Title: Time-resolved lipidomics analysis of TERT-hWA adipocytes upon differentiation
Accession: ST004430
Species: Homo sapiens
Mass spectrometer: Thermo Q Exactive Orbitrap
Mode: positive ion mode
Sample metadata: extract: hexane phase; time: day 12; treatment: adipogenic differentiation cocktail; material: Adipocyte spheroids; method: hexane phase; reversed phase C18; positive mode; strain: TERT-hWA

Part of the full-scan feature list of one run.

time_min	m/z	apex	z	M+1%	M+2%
10.66	295.2118	4.5e4	-	-	-
10.66	299.2584	4.2e4	-	-	-
10.70	745.4913	3.2e5	1	52	-
10.70	607.3682	2.2e5	-	-	-
10.70	1075.7129	2.1e5	1	67	-
10.70	721.5076	2.0e5	-	-	-
10.70	784.5254	1.9e5	1	60	-
10.70	777.5687	1.6e5	-	-	-
10.70	580.4940	1.6e5	1	39	-
10.70	706.4945	1.5e5	-	-	-
10.70	889.3966	1.3e5	-	-	-
10.70	680.5753	1.1e5	-	-	-
10.70	443.3345	1.0e5	-	-	-
10.70	685.4846	9.3e4	-	-	-
10.70	571.4614	8.1e4	-	-	-
10.70	1070.7549	7.8e4	-	-	-
10.70	408.9182	7.4e4	-	-	-
10.70	835.5235	6.7e4	-	-	-
10.70	332.3314	6.2e4	-	-	-
10.70	740.7653	5.4e4	-	-	-
10.70	389.3460	5.3e4	-	-	-
10.75	819.5303	3.0e5	1	52	-
10.75	708.5945	1.3e5	-	-	-
10.79	627.4781	2.4e5	1	49	-
10.79	608.5259	2.1e5	1	52	-
10.84	615.4880	6.2e4	-	-	-
10.84	541.4507	4.1e4	-	-	-
10.84	631.8103	3.5e4	-	-	-
10.88	668.6205	5.4e4	-	-	-
10.88	332.8401	4.4e4	-	-	-
10.88	304.3002	4.4e4	-	-	-
10.88	777.8137	4.1e4	-	-	-
10.88	886.7690	3.6e4	-	-	-
10.88	356.9095	3.4e4	-	-	-
10.93	629.4566	3.6e5	1	48	-
10.93	613.4813	1.6e5	-	-	-
10.93	566.4793	9.6e4	-	-	-
10.93	533.4549	6.9e4	-	-	-
10.93	385.2352	3.3e4	-	-	-
10.97	1072.3090	1.4e5	1	102	89
10.97	513.3715	5.2e4	-	-	-
10.97	528.4992	4.9e4	-	-	-
10.97	442.3030	4.6e4	-	-	-
10.97	324.2374	3.6e4	-	-	-
10.97	630.8060	3.2e4	-	-	-
11.02	505.3643	8.1e4	-	-	-
11.02	326.3420	4.1e4	-	-	-
11.02	294.1916	3.3e4	-	-	-
11.02	406.3295	3.1e4	-	-	-
11.06	731.4676	3.3e5	1	51	-
11.06	550.2183	2.2e5	1	53	29
11.06	518.5151	5.8e4	-	-	-
11.06	256.8506	4.7e4	-	-	-
11.06	563.8219	4.6e4	-	-	-
11.06	504.8604	4.4e4	-	-	-
11.06	319.2245	3.9e4	-	-	-
11.06	263.0818	3.5e4	-	-	-
11.06	274.1645	2.7e4	-	-	-
11.06	432.2813	2.7e4	-	-	-
11.11	553.3699	2.5e5	-	-	-
11.11	515.4130	1.2e5	-	-	-
11.11	576.5570	4.7e4	-	-	-
11.11	494.8308	4.3e4	-	-	-
11.11	317.3052	3.2e4	-	-	-
11.11	497.2585	2.9e4	-	-	-
11.11	300.2535	2.7e4	-	-	-
11.15	603.4607	3.9e5	1	39	-
11.15	626.5352	2.6e5	1	31	-
11.15	374.0633	2.0e5	-	-	-
11.15	538.5205	1.6e5	1	33	-
11.15	560.5024	1.5e5	1	37	-
11.15	619.4347	1.3e5	1	41	-
11.15	567.4397	7.2e4	-	-	-
11.15	639.4970	4.7e4	-	-	-
11.15	590.5159	4.6e4	-	-	-
11.15	280.2121	4.3e4	-	-	-
11.15	422.2904	3.9e4	-	-	-
11.20	269.0745	4.1e4	-	-	-
11.20	429.2614	3.5e4	-	-	-
11.20	460.3065	3.3e4	-	-	-
11.20	360.3110	3.0e4	-	-	-
11.20	259.1233	2.8e4	-	-	-
11.20	319.2846	2.7e4	-	-	-
11.24	601.4814	8.2e4	-	-	-
11.24	596.5266	5.5e4	-	-	-
11.24	299.2583	3.1e4	-	-	-
11.24	408.3111	2.9e4	-	-	-
11.29	575.4656	6.4e4	-	-	-
11.29	290.1963	3.3e4	-	-	-
11.29	284.9935	3.3e4	-	-	-
11.33	736.6097	4.0e5	1	47	-
11.33	255.0589	2.2e5	-	-	-
11.33	757.5388	1.5e5	1	41	-
11.33	764.6397	1.4e5	1	51	-
11.33	322.1863	1.4e5	-	-	-
11.33	414.1835	1.2e5	1	26	-
11.33	439.8724	3.6e4	-	-	-
11.33	482.2881	3.2e4	-	-	-
11.37	715.5493	2.5e5	1	47	14
11.37	710.5937	2.2e5	1	50	-
11.37	520.4738	1.6e5	-	-	-
11.37	541.4027	9.4e4	-	-	-
11.37	731.5223	6.9e4	-	-	-
11.37	359.2542	5.4e4	-	-	-
11.37	312.2530	4.6e4	-	-	-
11.42	643.4920	7.0e4	-	-	-
11.42	271.0330	6.6e4	-	-	-
11.42	801.6218	5.2e4	-	-	-
11.42	349.0605	4.1e4	-	-	-
11.42	480.3537	3.7e4	-	-	-
11.42	409.2720	3.4e4	-	-	-
11.46	529.4625	4.2e4	-	-	-
11.46	399.1784	4.2e4	-	-	-
11.46	455.3139	4.0e4	-	-	-
11.46	318.2279	3.7e4	-	-	-
11.46	468.8907	3.6e4	-	-	-
11.46	286.2017	3.4e4	-	-	-
11.46	371.8852	3.3e4	-	-	-
11.46	311.1469	3.3e4	-	-	-
11.51	788.5542	1.3e5	1	52	-
11.51	816.5858	7.1e4	1	59	-
11.51	767.5817	6.2e4	-	-	-
11.51	762.6254	4.8e4	-	-	-
11.51	809.4831	3.9e4	-	-	-
11.51	286.2744	3.8e4	-	-	-
11.51	421.8890	3.5e4	-	-	-
11.51	337.2351	3.1e4	-	-	-
11.55	715.4731	1.9e5	1	53	-
11.55	793.5092	1.7e5	1	53	-
11.55	650.5364	1.5e5	1	49	-
11.55	634.5416	1.5e5	1	43	-
11.55	655.4932	1.1e5	-	-	-
11.55	760.5311	1.0e5	-	-	-
11.55	908.2397	1.0e5	1	81	69
11.55	662.5729	7.8e4	-	-	-
11.55	678.5677	5.6e4	-	-	-
11.55	671.4649	5.0e4	-	-	-
11.55	640.5001	4.5e4	-	-	-
11.55	476.9060	3.7e4	-	-	-
11.60	252.9974	3.7e4	-	-	-
11.60	762.8201	3.5e4	-	-	-
11.64	848.2722	7.0e4	-	-	-
11.69	536.8034	6.1e4	-	-	-
11.69	676.5515	5.2e4	-	-	-
11.69	368.8718	4.2e4	-	-	-
11.69	688.5218	3.7e4	-	-	-
11.73	624.6408	3.1e5	1	42	-
11.73	568.5784	2.6e5	1	37	-
11.73	610.6249	1.8e5	1	44	-
11.73	1096.0468	1.3e5	1	76	-
11.73	596.6095	1.2e5	1	47	-
11.73	949.7940	5.1e4	-	-	-
11.73	299.1469	4.9e4	-	-	-
11.73	606.7876	4.7e4	-	-	-
11.73	335.1749	3.6e4	-	-	-
11.73	258.1704	3.5e4	-	-	-
11.78	670.5621	9.7e4	-	-	-
11.78	675.5173	9.4e4	-	-	-
11.78	532.5307	6.7e4	-	-	-
11.78	276.8787	6.2e4	-	-	-
11.78	672.7774	4.7e4	-	-	-
11.78	742.7623	3.3e4	-	-	-
11.82	702.5360	4.7e4	-	-	-
11.82	701.5318	4.3e4	-	-	-
11.82	329.2302	3.9e4	-	-	-
11.82	253.2161	3.7e4	-	-	-
11.82	265.1802	3.4e4	-	-	-
11.82	300.2536	3.4e4	-	-	-
11.87	637.4595	2.7e5	1	47	-
11.87	712.2346	8.4e4	-	-	-
11.91	638.5723	3.7e5	1	44	-
11.91	639.4966	1.4e5	-	-	-
11.91	665.5119	9.2e4	-	-	-
11.91	683.4851	8.9e4	-	-	-
11.91	339.2888	7.8e4	-	-	-
11.91	628.5007	5.9e4	-	-	-
11.91	591.4024	4.1e4	-	-	-
11.91	288.2171	4.0e4	-	-	-
11.96	705.4877	4.1e5	1	54	-
11.96	504.3610	2.3e5	-	-	-
11.96	1147.3287	1.1e5	1	96	-
11.96	330.3006	4.0e4	-	-	-
11.96	422.2903	3.6e4	-	-	-
11.96	384.3475	3.5e4	-	-	-
12.00	549.4879	3.8e5	1	37	-
12.00	657.4676	3.0e5	-	-	-
12.00	313.2736	2.5e5	-	-	-
12.00	311.2574	2.4e5	-	-	-
12.00	1155.9730	2.1e5	1	92	-
12.00	406.2805	1.4e5	-	-	-
12.00	567.4992	1.1e5	-	-	-
12.00	408.2305	9.3e4	-	-	-
12.00	770.6510	7.8e4	1	46	-
12.00	754.6206	5.1e4	-	-	-
12.00	285.2426	4.0e4	-	-	-
12.00	293.1732	3.6e4	-	-	-
12.00	304.8946	3.3e4	-	-	-
12.05	558.5100	3.3e5	-	-	-
12.05	579.4404	1.4e5	-	-	-
12.05	633.4868	1.0e5	-	-	-
